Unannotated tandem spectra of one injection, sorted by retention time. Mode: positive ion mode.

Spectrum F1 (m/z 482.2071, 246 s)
465.201=1000|419.681=743|464.413=114|443.205=99|
183.157=96|297.074=77|447.161=76|414.070=69|
420.370=65|476.231=58|283.208=51

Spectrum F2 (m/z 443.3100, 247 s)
117.065=1000|385.228=840|425.348=364|426.303=296|
369.292=135|397.256=83|415.244=81|383.056=62|
356.708=45

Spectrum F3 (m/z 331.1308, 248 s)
275.053=1000|175.002=704|231.077=416|83.065=110|
227.089=84|313.268=67|181.008=59|101.061=55

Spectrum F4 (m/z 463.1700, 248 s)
407.103=1000|463.166=352|351.040=197|275.009=158

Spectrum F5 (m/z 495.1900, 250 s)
439.098=1000|369.157=143|433.918=114

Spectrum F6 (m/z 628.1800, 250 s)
576.127=1000|566.333=444|611.216=355|570.419=109|
415.248=60

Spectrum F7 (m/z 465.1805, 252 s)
433.124=1000|387.140=629|409.092=459

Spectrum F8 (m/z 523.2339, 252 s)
465.155=1000|505.433=108|514.378=93|477.211=63|
483.473=48

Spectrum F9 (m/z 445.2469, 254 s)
436.676=1000|427.368=526|387.254=460|371.009=393|
409.274=329|386.190=298|381.973=260|408.203=238|
399.369=209|407.289=193|417.105=186|428.438=182|
429.044=169|403.137=167|410.378=152|355.205=143|
385.222=131|169.111=124|303.775=123|404.345=117|
425.444=113|89.014=107|253.290=97|433.740=97|
426.366=88|277.278=87|123.020=84|165.193=83

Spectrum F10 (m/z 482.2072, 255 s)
465.168=1000|419.737=550|464.524=95|297.134=91|
447.320=67|414.169=60|420.879=51

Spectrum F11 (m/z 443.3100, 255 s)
117.059=1000|385.217=995|369.132=431|415.139=345|
384.422=186|425.270=168|397.150=165|353.151=106|
323.169=94|383.296=62|426.243=50|351.282=42

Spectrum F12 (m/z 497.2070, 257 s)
419.212=1000|465.190=598|401.216=421|479.228=276|
447.173=227|197.069=131|441.162=69

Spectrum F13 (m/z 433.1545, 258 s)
377.067=1000|321.026=165|388.157=45|387.185=40

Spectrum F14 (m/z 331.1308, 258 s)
275.057=1000|175.021=685|231.079=370|227.011=97|
83.062=94|181.050=73|101.085=45

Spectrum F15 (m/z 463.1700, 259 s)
407.103=1000|463.166=292|351.040=178|275.009=98

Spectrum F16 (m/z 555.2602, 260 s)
492.993=1000|502.835=973|497.247=307|487.384=62

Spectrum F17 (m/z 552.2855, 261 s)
543.886=1000|466.026=331|506.179=240|465.179=206|
480.848=129|466.897=58

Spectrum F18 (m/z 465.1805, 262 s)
433.151=1000|387.168=627|409.115=286|331.143=43

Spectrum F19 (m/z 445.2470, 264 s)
428.272=1000|427.306=984|436.718=884|409.192=734|
387.245=483|117.046=472|298.219=389|309.271=366|
339.188=356|428.909=353|416.422=339|346.723=301|
189.176=285|369.303=283|407.174=280|133.141=246|
334.181=245|389.258=220|399.441=209|385.147=209|
123.016=207|168.080=203|256.998=200|118.130=195|
422.749=184|267.236=171|289.157=171|386.070=166

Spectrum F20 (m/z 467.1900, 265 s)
435.161=1000|333.137=641|389.200=569|332.135=350|
379.098=291|467.186=258|331.131=189|434.159=150|
378.096=139|411.126=136|371.190=122|388.198=121|
433.155=64|387.194=62|323.035=58|377.094=57|
449.176=44|117.010=43

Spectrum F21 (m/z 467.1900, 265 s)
434.179=1000|388.195=655|435.120=635|389.166=376|
410.118=234|411.111=140|433.371=138|387.255=111|
409.134=55

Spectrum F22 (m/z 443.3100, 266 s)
117.070=1000|385.280=875|371.041=309|434.208=267|
384.656=216|425.270=115|415.169=89|369.356=78|
371.815=61|434.914=53|426.233=53|383.334=48

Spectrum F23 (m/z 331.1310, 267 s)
275.048=1000|174.970=682|231.064=377|83.042=110|
227.027=78|181.008=65|101.108=40

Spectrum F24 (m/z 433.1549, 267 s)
377.070=1000|321.007=242|388.177=63|347.061=54|
387.148=42

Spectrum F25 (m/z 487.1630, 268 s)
478.000=1000|440.346=816|478.845=158|414.674=148|
436.052=101|415.287=89|431.230=88|470.857=88|
469.324=49|400.715=44|482.122=43

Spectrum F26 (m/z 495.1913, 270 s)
439.133=1000|369.174=149|433.989=50

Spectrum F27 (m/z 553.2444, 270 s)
495.142=1000|544.056=527|544.928=129|480.739=75|
506.392=71|465.248=44|466.249=40|535.262=40

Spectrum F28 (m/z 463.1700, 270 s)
407.103=1000|463.165=301|351.040=224|275.009=130

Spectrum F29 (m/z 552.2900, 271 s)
544.026=1000|543.243=291|465.133=286|498.445=113|
458.659=104|535.415=91|490.194=75|505.829=61|
540.903=58|437.102=57|474.369=56|466.321=55|
546.415=55|534.314=49|506.508=46|509.391=44|
513.826=43

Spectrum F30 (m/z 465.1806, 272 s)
433.182=1000|387.208=674|409.130=279|456.043=42

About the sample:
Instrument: LTQ Velos ETD
Study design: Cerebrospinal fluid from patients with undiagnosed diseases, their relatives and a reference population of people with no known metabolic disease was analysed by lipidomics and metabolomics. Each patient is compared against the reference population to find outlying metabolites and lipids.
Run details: method: LC-MS/MS lipidomics, positive mode; run type: pooled QC
Data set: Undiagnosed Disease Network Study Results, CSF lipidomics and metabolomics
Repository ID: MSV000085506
